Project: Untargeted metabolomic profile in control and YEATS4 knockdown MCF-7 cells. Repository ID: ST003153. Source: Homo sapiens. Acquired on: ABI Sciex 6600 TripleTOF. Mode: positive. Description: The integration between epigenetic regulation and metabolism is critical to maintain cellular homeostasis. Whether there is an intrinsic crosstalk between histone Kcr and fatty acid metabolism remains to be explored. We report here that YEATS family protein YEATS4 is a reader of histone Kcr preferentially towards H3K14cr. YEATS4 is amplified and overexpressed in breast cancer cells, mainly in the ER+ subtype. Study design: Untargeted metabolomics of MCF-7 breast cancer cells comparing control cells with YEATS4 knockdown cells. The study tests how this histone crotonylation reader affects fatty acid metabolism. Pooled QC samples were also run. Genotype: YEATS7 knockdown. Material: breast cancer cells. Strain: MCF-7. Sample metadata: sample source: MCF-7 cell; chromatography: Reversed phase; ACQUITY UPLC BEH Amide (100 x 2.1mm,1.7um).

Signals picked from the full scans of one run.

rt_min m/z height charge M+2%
5.39 227.122 2.4e3 - -
5.39 155.086 2.1e3 - -
5.40 217.057 8.8e3 - -
5.40 188.029 4.8e3 - -
5.40 464.280 3.9e3 1 -
5.40 128.005 3.2e3 - -
5.40 143.121 1.8e3 - -
5.40 169.034 1.7e3 - -
5.40 239.040 1.3e3 - -
5.42 402.175 1.6e3 - -
5.43 301.113 9.4e3 1 19
5.43 394.229 5.2e3 - -
5.43 215.146 3.6e3 - -
5.43 207.996 3.5e3 - -
5.43 547.283 3.4e3 - -
5.43 192.020 2.4e3 - -
5.43 339.070 2.1e3 - -
5.43 569.157 1.8e3 - -
5.44 525.303 1.2e4 1 -
5.44 432.187 1.2e4 1 -
5.44 825.416 9.7e3 - -
5.44 694.340 6.5e3 1 -
5.44 285.022 5.2e3 - -
5.44 416.212 4.6e3 - -
5.44 269.050 4.4e3 - -
5.44 259.081 2.6e3 - -
5.44 178.091 2.5e3 - -
5.44 322.981 2.3e3 - -
5.44 678.366 2.2e3 1 -
5.44 323.094 1.7e3 - -
5.45 285.138 1.0e4 - -
5.45 131.683 9.6e3 - -
5.45 115.053 6.7e3 - -
5.45 212.042 5.4e3 - -
5.45 330.152 3.3e3 - -
5.45 601.216 1.3e3 - -
5.46 149.028 8.6e3 - -
5.46 87.057 2.3e3 - -
5.46 295.114 2.0e3 - -
5.47 152.026 4.1e3 - -
5.47 672.382 2.6e3 - -
5.47 878.446 2.0e3 - -
5.47 503.127 1.5e3 - -
5.48 739.341 7.1e3 - -
5.48 174.013 4.4e3 - -
5.48 158.122 4.1e3 - -
5.48 720.362 3.4e3 2 -
5.48 916.397 3.2e3 1 -
5.48 218.042 2.8e3 - -
5.48 213.131 1.8e3 - -
5.48 126.095 1.7e3 - -
5.48 102.935 1.7e3 - -
5.48 537.180 1.6e3 - -
5.49 84.047 1.2e4 - -
5.49 136.052 7.8e3 - -
5.49 184.079 7.3e3 - -
5.49 175.125 6.5e3 - -
5.49 116.074 5.7e3 - -
5.49 731.354 4.7e3 2 -
5.49 70.067 4.7e3 - -
5.49 147.081 4.2e3 - -
5.49 110.074 2.9e3 - -
5.49 255.035 1.9e3 - -
5.49 402.148 1.8e3 - -
5.49 738.179 1.4e3 - -
5.50 335.108 1.3e4 1 -
5.50 321.056 4.9e3 - -
5.50 230.195 4.0e3 - -
5.50 211.113 4.0e3 - -
5.50 156.082 3.4e3 - -
5.50 130.053 2.4e3 - -
5.50 176.046 1.9e3 - -
5.50 823.857 1.6e3 - -
5.53 325.147 8.8e3 - -
5.53 291.986 8.3e3 - -
5.53 373.995 7.7e3 - -
5.53 357.076 6.7e3 - -
5.53 223.996 6.5e3 - -
5.54 246.042 1.2e4 - -
5.54 321.999 1.0e4 - -
5.54 256.024 7.5e3 - -
5.54 455.999 4.6e3 - -
5.54 279.986 4.1e3 - -
5.54 361.993 3.1e3 - -
5.54 620.014 2.9e3 - -
5.54 518.003 2.9e3 - -
5.54 538.006 2.4e3 - -
5.54 444.000 2.2e3 - -
5.56 410.054 9.8e3 - -
5.56 404.005 7.1e3 - -
5.56 200.076 7.1e3 - -
5.56 526.004 1.9e3 - -
5.57 266.107 1.3e4 - -
5.57 492.062 1.2e4 - -
5.57 462.049 1.0e4 - -
5.57 656.075 8.8e3 - -
5.57 430.121 8.3e3 - -
5.57 486.012 8.1e3 - -
5.57 738.081 6.7e3 - -
5.57 498.489 5.2e3 2 -
